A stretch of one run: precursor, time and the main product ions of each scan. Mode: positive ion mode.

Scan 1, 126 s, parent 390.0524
263.0428/4
280.0025/4
282.0195/4
289.0580/5
303.0409/6
321.0273/13
323.0451/3
349.0253/58
367.0359/100

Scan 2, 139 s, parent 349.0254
198.0327/3
238.0101/5
263.0409/11
277.0567/3
280.0032/17
282.0189/7
289.0585/18
303.0380/14
306.0101/4
316.0452/5
321.0283/36
323.0464/6
331.0140/7
349.0254/100

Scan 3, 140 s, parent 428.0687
321.0263/5
349.0253/49
367.0358/100
369.0316/20

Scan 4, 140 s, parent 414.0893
321.0274/3
349.0250/45
367.0357/100
369.0313/20

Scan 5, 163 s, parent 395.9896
79.0384/4
133.9358/6
219.9477/5
251.2673/5
289.0082/100
293.0027/6
307.0195/21
320.9989/10
333.9879/70
368.0395/8

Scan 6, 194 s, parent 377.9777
289.0086/100
307.0189/17
320.9983/11
333.9879/26

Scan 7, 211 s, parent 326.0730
82.0654/10
90.0371/14
100.0214/13
120.0442/13
121.0477/8
128.0527/93
129.0564/63
146.0269/29
147.0308/9
163.0436/8
172.0427/23
173.0459/22
190.0318/23
191.0352/43
193.0499/10
220.0622/11
222.0573/10
326.0714/100

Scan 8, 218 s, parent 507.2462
121.0498/12
122.0335/6
135.0527/23
137.0686/11
150.0764/19
163.0845/7
182.0660/34
191.0791/9
192.0866/38
193.0943/7
207.0735/8
217.0433/3
224.0767/29
236.1129/26
263.1002/5
264.1077/83
265.1153/4
507.2460/100

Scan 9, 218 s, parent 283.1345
162.0670/4
180.0238/6
181.0316/21
195.0471/100
199.0417/8
213.0579/14
283.1323/8

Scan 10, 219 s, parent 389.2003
88.0393/18
90.0174/10
134.0268/28
135.0307/11
136.0226/100
137.0261/27
138.0384/18
197.0420/17
198.0451/17
215.0533/3
216.0577/4
252.1676/10
285.1344/9
286.1346/32
305.9547/3
345.0012/7
389.1997/9

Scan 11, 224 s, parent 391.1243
149.0235/18
219.0506/2
290.0598/35
297.8683/2
298.3092/1
317.0867/2
350.0258/2
368.0387/3
373.1085/6
391.1207/100

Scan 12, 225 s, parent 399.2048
254.0831/1
255.0882/2
266.1564/1
267.1613/3
268.1002/1
268.1692/3
269.1037/1
295.1550/3
310.1824/1
311.1871/4
327.1805/2
338.1788/2
339.1820/23
340.1890/20
349.1660/1
367.1761/3
381.1910/6
399.2026/100

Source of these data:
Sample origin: Pseudomonas
Instrument: Q Exactive
Sample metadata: fraction: 6
Study: Fractions Pseudomonas
